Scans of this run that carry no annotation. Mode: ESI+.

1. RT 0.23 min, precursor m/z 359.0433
[229.0111,2%]
[255.0348,5%]
[256.0362,2%]
[269.0497,24%]
[270.0536,4%]
[271.0697,4%]
[287.0570,5%]
[301.0358,5%]
[315.0612,4%]
[359.0434,100%]

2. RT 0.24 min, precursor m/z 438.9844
[80.9463,10%]
[153.9842,8%]
[198.8654,9%]
[206.8949,8%]
[254.8199,8%]
[256.8232,12%]
[381.0251,14%]
[382.0372,7%]
[403.0081,100%]
[404.0171,12%]

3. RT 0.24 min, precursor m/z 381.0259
[80.9478,23%]
[82.9443,11%]
[138.9099,8%]
[196.8651,11%]
[198.8647,11%]
[199.9915,10%]
[203.0526,100%]
[204.0578,10%]
[264.8515,6%]
[381.0244,51%]

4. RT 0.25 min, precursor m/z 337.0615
[132.0033,3%]
[146.0185,2%]
[175.0462,3%]
[203.0761,4%]
[204.0237,14%]
[222.0946,1%]
[233.0501,3%]
[247.0650,4%]
[279.0540,7%]
[337.0621,100%]

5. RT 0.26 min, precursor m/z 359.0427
[132.0015,2%]
[199.9910,6%]
[204.0220,4%]
[255.0303,5%]
[269.0483,21%]
[270.0500,5%]
[287.0551,2%]
[301.0348,7%]
[315.0537,4%]
[359.0435,100%]

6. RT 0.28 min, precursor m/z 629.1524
[315.0791,15%]
[337.0612,100%]
[338.0640,12%]
[339.0665,3%]
[629.1575,6%]

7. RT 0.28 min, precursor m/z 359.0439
[199.9894,7%]
[204.0246,8%]
[255.0285,2%]
[257.0453,4%]
[269.0483,14%]
[283.0208,3%]
[287.0561,3%]
[301.0443,5%]
[315.0505,5%]
[359.0419,100%]

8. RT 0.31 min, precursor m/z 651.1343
[257.0487,4%]
[269.0465,4%]
[301.0378,3%]
[315.0791,100%]
[316.0830,20%]
[337.0667,5%]
[359.0426,67%]
[360.0453,11%]
[403.0103,4%]
[651.1359,26%]

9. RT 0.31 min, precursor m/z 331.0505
[146.0125,11%]
[181.0639,9%]
[183.0431,7%]
[225.0551,15%]
[243.0685,15%]
[261.0710,9%]
[287.0417,11%]
[289.0398,6%]
[305.0683,23%]
[331.0501,100%]

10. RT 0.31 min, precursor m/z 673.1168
[315.0252,5%]
[315.0782,61%]
[316.0856,10%]
[337.0617,67%]
[338.0675,9%]
[359.0357,5%]
[381.0231,32%]
[454.9477,5%]
[460.9619,7%]
[673.1137,100%]

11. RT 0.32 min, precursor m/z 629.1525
[315.0801,11%]
[337.0612,100%]
[338.0645,11%]
[339.0592,3%]
[629.1526,8%]

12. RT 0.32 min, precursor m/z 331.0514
[128.0258,5%]
[180.8871,4%]
[225.0534,20%]
[243.0633,8%]
[257.0294,5%]
[269.0486,4%]
[279.0956,6%]
[287.0544,12%]
[305.0616,14%]
[331.0530,100%]

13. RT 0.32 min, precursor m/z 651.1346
[269.0446,3%]
[301.0384,3%]
[315.0799,100%]
[316.0821,14%]
[359.0417,69%]
[360.0502,6%]
[375.0369,3%]
[381.0281,3%]
[403.0002,3%]
[651.1342,25%]

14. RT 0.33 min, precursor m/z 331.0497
[150.9733,5%]
[156.0297,4%]
[157.0221,5%]
[164.9330,4%]
[169.0354,7%]
[269.0394,8%]
[287.0537,15%]
[305.0701,10%]
[306.0783,5%]
[331.0502,100%]

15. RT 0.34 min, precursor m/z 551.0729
[133.0381,11%]
[164.9329,8%]
[212.9975,12%]
[215.0142,9%]
[237.0024,15%]
[277.0421,10%]
[336.9903,10%]
[359.0465,100%]
[360.0489,19%]
[375.0167,13%]

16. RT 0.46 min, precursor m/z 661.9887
[169.0545,9%]
[176.0630,11%]
[182.0170,10%]
[315.0808,12%]
[500.8660,9%]
[542.0538,8%]
[622.0267,18%]
[636.0904,11%]
[647.1044,8%]
[659.9877,100%]

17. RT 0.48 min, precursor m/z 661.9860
[203.0440,13%]
[277.1439,14%]
[306.8990,12%]
[337.0645,12%]
[404.0157,12%]
[474.5283,15%]
[492.9576,12%]
[551.9465,15%]
[622.0198,32%]
[659.9917,100%]

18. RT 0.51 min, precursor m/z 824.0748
[203.0531,24%]
[315.0769,14%]
[460.9862,11%]
[555.4789,13%]
[608.9473,13%]
[643.9552,17%]
[644.0081,100%]
[675.0920,9%]
[756.0519,9%]
[778.7643,11%]

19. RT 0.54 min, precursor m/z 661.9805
[96.9210,9%]
[204.0248,7%]
[315.0781,13%]
[337.0600,15%]
[359.0586,12%]
[371.0465,12%]
[622.0209,20%]
[659.2422,12%]
[659.9838,100%]
[661.9872,13%]

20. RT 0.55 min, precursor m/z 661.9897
[161.0115,8%]
[308.9606,9%]
[315.0798,20%]
[337.0328,8%]
[479.0060,8%]
[500.9334,8%]
[540.9221,10%]
[622.0381,20%]
[659.9839,100%]
[661.9852,11%]

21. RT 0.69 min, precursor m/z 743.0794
[533.0502,9%]
[563.0319,7%]
[595.0042,10%]
[643.9566,7%]
[644.0157,100%]
[644.0825,8%]
[645.0131,13%]
[646.0134,12%]
[656.7410,7%]
[705.9773,7%]

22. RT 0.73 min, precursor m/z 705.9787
[350.1108,4%]
[372.8871,6%]
[545.8329,5%]
[568.9442,4%]
[614.9378,5%]
[644.0089,100%]
[645.0142,18%]
[646.0143,6%]
[701.9099,4%]
[705.9848,20%]

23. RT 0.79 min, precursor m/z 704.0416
[83.0216,3%]
[375.0843,4%]
[480.8082,3%]
[508.7991,4%]
[602.0090,8%]
[603.0384,3%]
[628.8621,4%]
[643.7588,3%]
[644.0112,100%]
[645.0146,19%]

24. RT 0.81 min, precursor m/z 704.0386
[80.9504,2%]
[83.0198,2%]
[84.0794,5%]
[202.9953,3%]
[270.9783,3%]
[564.7800,2%]
[583.8414,2%]
[644.0120,100%]
[645.0164,23%]
[646.0071,5%]

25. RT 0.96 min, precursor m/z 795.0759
[174.0511,19%]
[204.0593,6%]
[428.8857,7%]
[644.0150,100%]
[644.1838,7%]
[644.7740,7%]
[645.0081,27%]
[696.6508,6%]
[706.9926,7%]
[731.7968,6%]

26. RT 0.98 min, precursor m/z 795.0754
[174.0393,7%]
[585.8353,5%]
[644.0131,100%]
[645.0136,12%]
[646.0176,5%]
[657.8508,6%]
[658.8181,7%]
[686.7928,5%]
[713.9633,13%]
[729.9049,6%]

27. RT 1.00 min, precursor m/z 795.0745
[174.0533,20%]
[175.0371,8%]
[417.9206,10%]
[572.9922,11%]
[620.0647,9%]
[644.0111,100%]
[645.0151,47%]
[688.6647,9%]
[711.9226,8%]
[730.8514,10%]

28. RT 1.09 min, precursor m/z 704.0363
[301.9460,5%]
[346.8508,4%]
[511.8165,4%]
[602.0132,7%]
[643.4943,4%]
[643.9380,4%]
[644.0135,100%]
[645.0153,17%]
[646.0161,6%]
[646.6169,4%]

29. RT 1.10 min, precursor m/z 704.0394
[350.8567,3%]
[411.9058,2%]
[455.0022,3%]
[588.7959,3%]
[602.0400,5%]
[643.9426,3%]
[644.0096,100%]
[644.9584,3%]
[645.0115,20%]
[646.0381,3%]

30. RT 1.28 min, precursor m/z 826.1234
[188.0719,26%]
[205.0956,18%]
[211.0990,8%]
[249.0537,7%]
[339.9752,9%]
[622.0259,100%]
[623.0281,27%]
[624.0438,9%]
[644.0139,9%]
[718.9684,8%]

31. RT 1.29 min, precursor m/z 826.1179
[118.0657,9%]
[188.0674,12%]
[205.0752,8%]
[205.0985,24%]
[334.3773,7%]
[456.9109,8%]
[477.0608,10%]
[622.0265,100%]
[623.0339,25%]
[644.0075,13%]

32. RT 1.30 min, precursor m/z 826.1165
[170.0579,4%]
[188.0690,22%]
[205.0979,39%]
[206.1019,6%]
[621.9684,6%]
[622.0295,100%]
[622.1287,5%]
[623.0323,14%]
[624.0629,4%]
[644.0096,5%]

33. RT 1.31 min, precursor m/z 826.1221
[175.0349,4%]
[188.0713,22%]
[205.0966,32%]
[206.0937,8%]
[542.0173,3%]
[622.0289,100%]
[623.0353,14%]
[624.0258,4%]
[643.9905,5%]
[695.2894,4%]

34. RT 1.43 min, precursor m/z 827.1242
[188.0707,26%]
[205.0979,26%]
[206.0999,4%]
[350.9622,4%]
[455.9891,3%]
[621.9513,5%]
[622.0309,100%]
[623.0258,19%]
[624.0260,7%]
[644.0212,4%]

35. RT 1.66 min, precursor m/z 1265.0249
[643.9362,12%]
[644.0125,100%]
[645.0142,19%]
[776.3427,14%]
[853.2221,10%]
[896.8198,8%]
[1046.0465,7%]
[1082.8774,7%]
[1084.5217,7%]
[1117.0562,12%]

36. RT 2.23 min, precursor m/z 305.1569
[144.9883,7%]
[183.0300,6%]
[215.9041,6%]
[264.9226,11%]
[286.1052,9%]
[303.0640,5%]
[303.1165,8%]
[305.1560,100%]

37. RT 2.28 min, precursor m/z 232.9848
[153.0336,8%]
[212.0645,7%]
[228.9612,8%]
[229.9900,10%]
[232.9830,100%]

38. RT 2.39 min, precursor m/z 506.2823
[129.1011,15%]
[147.0868,14%]
[406.9008,21%]
[422.1660,13%]
[449.9143,18%]
[459.9145,13%]
[482.2343,17%]
[488.3206,27%]
[492.9394,14%]
[506.2815,100%]

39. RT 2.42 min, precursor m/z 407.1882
[86.0975,10%]
[175.0327,10%]
[195.1517,7%]
[231.1006,9%]
[256.9814,8%]
[302.1178,10%]
[325.0277,9%]
[350.7351,10%]
[377.1640,9%]
[407.1929,100%]

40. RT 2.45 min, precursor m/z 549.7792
[138.0651,97%]
[197.0177,52%]
[246.1113,57%]
[278.9268,60%]
[306.1187,52%]
[316.1308,56%]
[324.1480,100%]
[347.1622,84%]
[388.9637,54%]
[511.9287,79%]

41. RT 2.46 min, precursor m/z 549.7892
[110.0733,16%]
[224.1806,12%]
[228.0987,9%]
[271.1794,10%]
[296.1476,20%]
[360.0337,11%]
[476.2622,15%]
[507.9561,11%]
[528.7789,13%]
[549.7880,100%]

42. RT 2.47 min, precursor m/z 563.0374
[271.0321,8%]
[293.0146,100%]
[294.0135,13%]
[295.0102,25%]
[344.9998,7%]
[405.9886,8%]
[445.9457,6%]
[506.2678,10%]
[532.8538,11%]
[561.0564,6%]

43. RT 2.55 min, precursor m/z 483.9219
[277.0130,12%]
[309.6767,13%]
[345.9202,12%]
[384.8996,14%]
[417.2251,11%]
[439.1234,11%]
[439.1729,13%]
[481.1597,13%]
[481.2616,100%]
[482.2571,13%]

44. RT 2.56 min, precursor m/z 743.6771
[141.1642,12%]
[240.1338,28%]
[337.1476,14%]
[344.1193,21%]
[491.2736,14%]
[680.3572,25%]
[680.8336,15%]
[736.8647,12%]
[737.6714,24%]
[743.6788,100%]

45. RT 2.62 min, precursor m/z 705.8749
[204.0853,16%]
[227.9250,12%]
[274.0924,11%]
[403.1355,14%]
[455.7605,17%]
[491.7683,19%]
[644.0151,100%]
[645.0192,17%]
[687.7357,11%]
[703.8987,23%]

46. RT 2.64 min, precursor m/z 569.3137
[193.9930,12%]
[276.9574,8%]
[315.9137,8%]
[325.2211,9%]
[347.9008,7%]
[384.8594,9%]
[400.2871,8%]
[507.1031,8%]
[567.2435,7%]
[569.3199,100%]

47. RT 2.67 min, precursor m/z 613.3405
[314.1467,8%]
[330.8930,8%]
[398.0317,8%]
[485.7751,7%]
[487.0498,6%]
[496.2276,6%]
[524.8506,7%]
[568.9222,7%]
[596.9771,8%]
[613.3349,100%]

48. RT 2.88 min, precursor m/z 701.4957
[198.9173,8%]
[211.1475,6%]
[453.2957,6%]
[514.0372,7%]
[518.8843,7%]
[566.7755,8%]
[639.7737,7%]
[644.0157,100%]
[680.6337,7%]
[701.4937,59%]

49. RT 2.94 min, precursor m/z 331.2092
[149.0164,12%]
[149.0651,20%]
[182.0941,11%]
[190.9492,13%]
[226.0684,12%]
[241.0975,25%]
[283.1049,17%]
[301.1204,20%]
[314.2372,11%]
[331.2050,100%]

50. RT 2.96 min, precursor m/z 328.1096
[135.0013,6%]
[165.0208,10%]
[181.0697,4%]
[212.0958,10%]
[224.1197,7%]
[279.0866,5%]
[282.1206,5%]
[294.1372,9%]
[313.0913,10%]
[328.1103,100%]

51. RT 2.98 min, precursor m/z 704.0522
[279.9549,6%]
[329.1021,6%]
[457.1801,6%]
[477.2120,6%]
[537.4197,6%]
[602.3400,11%]
[643.9541,16%]
[644.0071,100%]
[644.9852,7%]
[645.0212,10%]

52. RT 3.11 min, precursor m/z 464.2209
[189.1122,8%]
[237.9670,9%]
[253.1977,8%]
[259.0555,9%]
[288.1486,13%]
[297.1261,27%]
[412.2769,19%]
[430.2924,14%]
[446.6948,8%]
[464.2173,100%]

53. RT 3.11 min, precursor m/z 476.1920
[112.0758,42%]
[169.0652,31%]
[232.1058,13%]
[300.1584,50%]
[305.9232,12%]
[317.8737,13%]
[394.8867,14%]
[415.9772,17%]
[473.1715,13%]
[476.1938,100%]

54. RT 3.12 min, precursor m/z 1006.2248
[523.0233,9%]
[536.2972,9%]
[644.0154,100%]
[645.0175,19%]
[645.1469,10%]
[718.9480,10%]
[756.6795,12%]
[850.7850,9%]
[859.4157,12%]
[862.2081,11%]

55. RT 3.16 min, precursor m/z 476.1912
[149.0583,12%]
[173.0658,11%]
[215.0746,18%]
[216.0724,13%]
[217.0732,10%]
[270.9730,12%]
[300.1594,100%]
[350.8940,11%]
[392.0930,11%]
[476.1974,25%]

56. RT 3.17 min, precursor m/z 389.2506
[180.0673,10%]
[245.1658,10%]
[273.9704,14%]
[277.1990,9%]
[281.0980,9%]
[300.9680,13%]
[326.1451,13%]
[369.0054,12%]
[372.2309,11%]
[389.2545,100%]

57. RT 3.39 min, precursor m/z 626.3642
[414.3018,5%]
[415.3023,4%]
[456.9908,4%]
[478.9882,3%]
[541.0100,10%]
[542.0056,3%]
[599.9187,3%]
[622.0157,5%]
[623.0325,100%]
[624.0362,30%]

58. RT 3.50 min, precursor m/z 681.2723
[299.1380,64%]
[300.1425,34%]
[405.0364,18%]
[411.1620,18%]
[429.1632,100%]
[430.1600,17%]
[545.1602,17%]
[622.0346,31%]
[649.2620,21%]
[681.2777,28%]

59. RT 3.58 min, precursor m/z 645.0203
[148.0053,31%]
[159.0246,32%]
[269.0155,31%]
[273.2596,28%]
[492.8248,30%]
[516.1433,30%]
[566.0511,26%]
[587.1208,29%]
[642.3783,39%]
[645.0264,100%]

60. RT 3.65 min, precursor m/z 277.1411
[109.1024,4%]
[171.1398,6%]
[230.8827,5%]
[232.0548,6%]
[237.1012,5%]
[277.1404,100%]

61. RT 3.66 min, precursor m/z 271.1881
[118.9941,11%]
[131.0854,12%]
[135.0441,8%]
[173.0567,9%]
[181.0488,10%]
[225.1860,20%]
[253.1760,16%]
[254.2548,10%]
[256.2594,15%]
[271.1877,100%]

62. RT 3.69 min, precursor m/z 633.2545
[205.0932,9%]
[285.1258,8%]
[299.1403,71%]
[300.1523,7%]
[301.1089,9%]
[427.1495,17%]
[428.1516,12%]
[429.1713,20%]
[597.2669,7%]
[633.2566,100%]

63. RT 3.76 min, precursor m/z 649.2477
[204.1879,12%]
[259.1888,8%]
[272.1443,7%]
[299.1412,100%]
[300.1337,21%]
[301.1111,12%]
[301.1507,7%]
[327.1286,10%]
[442.3142,8%]
[470.2886,8%]

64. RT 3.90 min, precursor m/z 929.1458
[179.0435,12%]
[254.9541,11%]
[308.1238,71%]
[373.2117,12%]
[644.0098,100%]
[646.3419,13%]
[717.0403,15%]
[810.2434,23%]
[853.4761,15%]
[862.9755,11%]

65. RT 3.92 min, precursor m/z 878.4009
[263.0817,2%]
[308.1261,100%]
[309.1273,18%]
[310.1393,2%]
[326.1344,9%]
[593.2643,17%]
[594.2578,3%]
[818.9868,3%]
[832.9089,2%]
[853.2904,2%]

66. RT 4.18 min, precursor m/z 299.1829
[137.1344,11%]
[147.1181,5%]
[192.8897,6%]
[203.1775,10%]
[254.1711,12%]
[264.1996,5%]
[279.1253,9%]
[279.2332,12%]
[299.1844,100%]

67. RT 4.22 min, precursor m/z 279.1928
[89.0602,90%]
[133.0677,79%]
[147.1102,56%]
[239.1030,48%]
[241.9609,100%]
[250.8933,62%]
[265.2155,71%]
[276.9490,35%]

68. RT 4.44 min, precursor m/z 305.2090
[80.9499,10%]
[169.0230,10%]
[179.1137,9%]
[243.1961,6%]
[271.2119,4%]
[281.1590,5%]
[287.1508,5%]
[301.0538,5%]
[305.2104,100%]

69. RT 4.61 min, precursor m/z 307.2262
[97.1009,9%]
[145.0942,7%]
[184.8847,5%]
[188.9179,11%]
[202.8964,7%]
[234.0334,10%]
[252.8715,7%]
[263.8372,6%]
[305.2074,15%]
[307.2229,100%]

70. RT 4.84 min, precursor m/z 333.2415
[149.0577,5%]
[150.9938,4%]
[154.0840,6%]
[165.1130,7%]
[255.1072,3%]
[255.8462,3%]
[330.7126,4%]
[331.2291,3%]
[333.2391,100%]

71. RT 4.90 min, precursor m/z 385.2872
[207.1026,7%]
[225.2212,10%]
[230.8681,9%]
[321.1422,9%]
[323.2651,7%]
[345.2450,8%]
[351.8658,7%]
[352.2357,10%]
[383.1898,12%]
[385.2907,100%]

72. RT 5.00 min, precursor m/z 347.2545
[112.1011,8%]
[159.9671,5%]
[174.0099,4%]
[175.0341,4%]
[227.1805,4%]
[240.2657,4%]
[276.0450,4%]
[306.1783,8%]
[345.2344,13%]
[347.2551,100%]

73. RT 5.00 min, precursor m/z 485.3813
[109.0665,55%]
[164.1101,61%]
[235.2012,52%]
[263.2354,71%]
[343.2228,53%]
[429.3386,60%]
[449.3634,100%]
[467.3732,90%]
[482.3568,79%]
[483.3602,79%]

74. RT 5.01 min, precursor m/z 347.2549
[112.0994,6%]
[112.1224,6%]
[162.9912,6%]
[165.1167,7%]
[231.1826,8%]
[290.0527,9%]
[299.8914,7%]
[302.0159,14%]
[324.8219,6%]
[347.2568,100%]

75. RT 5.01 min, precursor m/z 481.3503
[123.0768,13%]
[168.0627,10%]
[190.9951,10%]
[231.0512,11%]
[277.2139,9%]
[295.1606,11%]
[301.2137,10%]
[339.2531,16%]
[405.3306,15%]
[481.3488,100%]

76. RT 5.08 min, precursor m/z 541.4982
[151.1131,9%]
[239.1846,8%]
[335.1601,7%]
[344.8942,7%]
[437.7698,7%]
[502.3600,9%]
[505.3210,10%]
[506.2849,9%]
[539.3974,8%]
[541.4967,100%]

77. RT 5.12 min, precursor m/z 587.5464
[157.0945,12%]
[193.9940,10%]
[285.0848,11%]
[293.8970,10%]
[299.1442,13%]
[347.1663,15%]
[359.2223,10%]
[397.3138,10%]
[571.2563,10%]
[587.5481,100%]

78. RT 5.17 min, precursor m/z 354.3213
[113.0782,28%]
[114.0798,14%]
[131.0889,23%]
[148.0867,11%]
[216.9260,11%]
[289.2605,12%]
[313.2902,28%]
[314.2975,11%]
[331.3051,100%]
[338.3514,16%]

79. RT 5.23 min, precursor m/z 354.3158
[77.0047,13%]
[80.9493,12%]
[101.0418,25%]
[247.2119,19%]
[313.2880,35%]
[331.3047,100%]
[332.3107,21%]
[349.3108,16%]
[351.3267,11%]
[354.3174,53%]

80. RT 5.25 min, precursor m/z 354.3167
[77.0095,12%]
[117.0737,16%]
[130.0686,12%]
[139.1497,15%]
[253.0928,11%]
[288.2513,17%]
[313.2874,44%]
[331.2998,100%]
[332.3011,16%]
[350.3233,12%]

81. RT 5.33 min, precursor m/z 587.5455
[145.1010,9%]
[224.1148,10%]
[299.1449,13%]
[341.2991,11%]
[414.6699,10%]
[463.3514,9%]
[504.2721,10%]
[549.3038,10%]
[585.3382,11%]
[587.5463,100%]

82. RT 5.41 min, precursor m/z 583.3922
[284.8979,48%]
[295.1852,41%]
[299.1434,49%]
[300.1442,41%]
[467.3258,44%]
[503.4082,41%]
[549.2894,52%]
[558.0076,55%]
[565.3209,47%]
[565.3848,100%]

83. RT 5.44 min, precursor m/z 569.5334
[295.1960,2%]
[314.3141,2%]
[511.5853,2%]
[513.2913,3%]
[527.2456,2%]
[535.3383,3%]
[551.5173,3%]
[553.5376,2%]
[566.5703,3%]
[569.5323,100%]

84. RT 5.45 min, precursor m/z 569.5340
[157.0835,17%]
[279.8406,7%]
[283.2764,7%]
[311.3087,7%]
[398.2118,9%]
[531.4552,7%]
[537.3401,10%]
[552.5265,9%]
[566.5630,16%]
[569.5301,100%]

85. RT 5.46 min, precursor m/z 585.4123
[183.0962,14%]
[201.1275,12%]
[299.1341,19%]
[300.1459,14%]
[361.2328,100%]
[362.2260,20%]
[521.3228,12%]
[547.2787,13%]
[583.3909,20%]
[585.4062,78%]

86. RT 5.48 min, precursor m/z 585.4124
[300.1073,21%]
[341.2483,24%]
[361.2358,100%]
[387.7782,22%]
[416.6779,20%]
[443.3229,22%]
[472.1805,18%]
[583.2642,40%]
[583.3936,19%]
[585.4171,72%]

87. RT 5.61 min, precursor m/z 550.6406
[115.0803,60%]
[133.0993,44%]
[147.1134,100%]
[179.1434,51%]
[219.1494,71%]
[227.0156,61%]
[298.3470,86%]
[335.1416,47%]
[494.3576,53%]
[547.4374,46%]

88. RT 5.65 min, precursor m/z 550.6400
[102.0734,80%]
[135.0052,82%]
[208.8891,86%]
[213.0693,90%]
[222.1023,90%]
[481.3936,94%]
[484.9573,73%]
[494.0139,100%]
[547.4288,84%]
[548.3861,84%]

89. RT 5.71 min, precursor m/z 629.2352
[223.0657,23%]
[331.1043,100%]
[333.1176,29%]
[343.1001,23%]
[355.0708,46%]
[357.0681,21%]
[371.0990,70%]
[373.0952,26%]
[392.1999,27%]
[629.2282,48%]

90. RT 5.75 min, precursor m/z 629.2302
[266.9979,14%]
[297.0941,9%]
[331.1025,100%]
[332.1046,20%]
[343.1050,49%]
[344.0972,11%]
[355.0704,13%]
[371.1010,20%]
[373.1084,7%]
[629.2385,41%]

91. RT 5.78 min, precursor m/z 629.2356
[331.1028,100%]
[332.1046,33%]
[343.1033,58%]
[344.1145,6%]
[355.0672,9%]
[371.1027,6%]
[373.0976,5%]
[627.4514,7%]
[627.5145,6%]
[629.2372,78%]

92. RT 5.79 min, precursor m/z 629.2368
[133.0872,4%]
[302.2091,3%]
[331.1024,100%]
[332.1040,13%]
[333.1080,3%]
[343.1046,18%]
[355.0743,4%]
[371.1083,4%]
[392.3507,3%]
[629.2341,72%]

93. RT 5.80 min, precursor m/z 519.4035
[173.0961,9%]
[187.1540,10%]
[239.1604,100%]
[240.1653,40%]
[289.2892,9%]
[300.1029,9%]
[303.2329,17%]
[459.4043,14%]
[517.3726,15%]
[519.4072,75%]

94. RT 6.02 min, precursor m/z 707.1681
[225.0441,6%]
[249.1503,6%]
[357.0756,5%]
[363.0340,6%]
[369.9244,5%]
[372.0944,5%]
[374.0996,8%]
[447.1166,8%]
[705.5306,5%]
[707.1658,100%]

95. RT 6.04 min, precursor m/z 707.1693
[80.9461,2%]
[225.0679,2%]
[267.0003,2%]
[345.0251,2%]
[371.0981,2%]
[372.1020,6%]
[373.0965,4%]
[431.0938,4%]
[544.4085,2%]
[707.1702,100%]

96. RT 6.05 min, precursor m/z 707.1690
[227.0378,3%]
[297.0840,3%]
[298.0860,3%]
[355.0689,5%]
[357.0652,2%]
[358.0774,3%]
[373.1011,8%]
[429.0806,2%]
[430.0950,4%]
[707.1672,100%]

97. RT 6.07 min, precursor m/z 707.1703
[80.9488,4%]
[162.9105,5%]
[223.0629,4%]
[284.8161,5%]
[299.0603,4%]
[356.0661,5%]
[372.1008,8%]
[373.0946,7%]
[430.0790,5%]
[707.1628,100%]

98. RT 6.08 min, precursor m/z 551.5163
[150.9378,53%]
[234.0433,43%]
[280.2609,57%]
[282.2755,100%]
[285.1319,43%]
[296.2611,58%]
[296.3327,57%]
[312.9898,47%]
[535.5262,66%]
[551.5149,65%]

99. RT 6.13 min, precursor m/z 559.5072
[216.9223,83%]
[272.8695,91%]
[342.7596,85%]
[345.7642,87%]
[458.7101,85%]
[497.4750,83%]
[523.3831,100%]
[543.4689,96%]
[557.2814,80%]
[557.4166,91%]

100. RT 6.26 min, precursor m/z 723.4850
[495.2545,5%]
[551.3149,5%]
[605.1125,4%]
[607.3847,4%]
[663.4556,11%]
[664.4623,10%]
[665.4727,4%]
[685.4367,100%]
[686.4398,20%]
[687.4401,10%]

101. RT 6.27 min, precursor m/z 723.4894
[439.2025,5%]
[495.2701,4%]
[551.3248,7%]
[552.3305,4%]
[607.3860,9%]
[663.4523,16%]
[664.4597,8%]
[685.4328,100%]
[686.4402,33%]
[687.4547,5%]

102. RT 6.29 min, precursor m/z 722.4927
[495.2582,4%]
[496.2711,5%]
[551.3307,6%]
[552.3257,4%]
[607.3911,5%]
[608.3962,5%]
[663.4631,15%]
[664.4516,5%]
[685.4364,100%]
[686.4438,28%]

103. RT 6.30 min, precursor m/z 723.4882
[495.2709,5%]
[551.3234,6%]
[607.3954,7%]
[608.3921,6%]
[663.4560,16%]
[664.4537,11%]
[685.4373,100%]
[686.4415,31%]
[687.4487,5%]

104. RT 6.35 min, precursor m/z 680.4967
[80.9465,14%]
[143.0749,14%]
[551.3342,45%]
[607.3873,43%]
[640.8250,14%]
[663.4494,100%]
[664.4077,17%]
[664.4460,28%]
[665.4808,20%]
[677.4198,15%]

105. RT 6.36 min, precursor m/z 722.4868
[208.9092,4%]
[495.2589,3%]
[496.2694,4%]
[551.3250,8%]
[552.3320,4%]
[607.3907,15%]
[663.4571,25%]
[664.4588,9%]
[685.4335,100%]
[686.4435,24%]

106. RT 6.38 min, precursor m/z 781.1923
[234.0066,8%]
[266.9973,10%]
[355.0708,8%]
[356.0680,9%]
[371.0979,21%]
[372.1096,10%]
[414.7115,8%]
[446.1176,9%]
[743.2131,10%]
[781.1899,100%]

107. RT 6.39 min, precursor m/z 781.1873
[283.0468,5%]
[357.0685,4%]
[361.0151,4%]
[371.0958,7%]
[373.0954,6%]
[429.0925,4%]
[430.0868,8%]
[445.1381,5%]
[446.1290,4%]
[781.1893,100%]

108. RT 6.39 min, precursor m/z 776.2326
[223.0627,42%]
[266.9952,31%]
[285.0074,34%]
[299.0620,60%]
[355.0683,100%]
[356.0665,31%]
[371.0969,60%]
[372.1030,64%]
[429.0905,33%]
[430.0919,32%]

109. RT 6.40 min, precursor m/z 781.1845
[281.0468,3%]
[341.0204,4%]
[356.0697,11%]
[357.0712,4%]
[371.1010,9%]
[372.0958,5%]
[373.1028,6%]
[445.1214,4%]
[449.1151,6%]
[781.1874,100%]

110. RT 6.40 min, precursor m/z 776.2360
[223.0640,49%]
[225.0409,29%]
[281.0542,25%]
[297.0861,24%]
[355.0697,100%]
[356.0717,41%]
[371.0989,97%]
[372.1054,56%]
[445.1082,35%]
[446.1320,27%]

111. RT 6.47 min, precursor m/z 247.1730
[80.9496,17%]
[117.9580,5%]
[117.9782,5%]
[124.0856,100%]
[125.0905,10%]
[148.0854,9%]
[163.9003,6%]
[165.0531,6%]
[217.8836,9%]
[221.9177,6%]

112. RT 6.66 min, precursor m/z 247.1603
[80.9478,19%]
[107.0565,4%]
[112.0483,7%]
[124.0869,100%]
[125.0903,4%]
[189.1166,4%]
[205.9851,4%]

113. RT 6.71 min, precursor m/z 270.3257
[156.9794,47%]
[186.2241,100%]
[192.0008,60%]
[229.0880,72%]

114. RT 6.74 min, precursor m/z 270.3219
[123.0803,100%]
[184.9640,73%]
[186.2182,48%]
[188.0848,75%]
[190.0006,95%]
[230.1345,75%]
[251.2002,80%]
[254.2394,65%]
[261.1238,60%]

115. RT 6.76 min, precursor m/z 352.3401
[75.0281,18%]
[97.1021,15%]
[101.0760,15%]
[190.9079,9%]
[231.2149,9%]
[305.9016,10%]
[311.3205,13%]
[329.3199,100%]
[330.3200,14%]
[352.3421,29%]

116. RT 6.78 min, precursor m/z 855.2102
[355.0683,16%]
[357.0644,23%]
[371.1028,26%]
[372.1073,30%]
[373.0977,10%]
[445.1142,22%]
[447.1225,21%]
[448.1182,12%]
[852.2501,9%]
[855.2097,100%]

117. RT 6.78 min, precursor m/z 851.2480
[223.0661,33%]
[297.0835,30%]
[299.0589,21%]
[300.0688,26%]
[355.0680,100%]
[356.0685,22%]
[371.1031,45%]
[372.0989,28%]
[445.1274,30%]
[446.1192,22%]

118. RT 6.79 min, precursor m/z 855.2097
[299.0632,8%]
[355.0741,13%]
[356.0713,15%]
[371.1026,10%]
[372.1111,7%]
[373.0983,13%]
[374.1015,12%]
[430.0790,6%]
[447.1253,10%]
[855.2064,100%]

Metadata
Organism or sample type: Homo sapiens
Instrument: maXis
Preparation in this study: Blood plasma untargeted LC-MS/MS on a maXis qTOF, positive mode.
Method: LC-MS/MS positive mode maXis
Treatment: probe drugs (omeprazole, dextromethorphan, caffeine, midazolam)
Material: blood plasma
Time: 300 min after dosing
Clinical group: after antibiotics
Title: INN - Drug Metabolism Blood
Keywords: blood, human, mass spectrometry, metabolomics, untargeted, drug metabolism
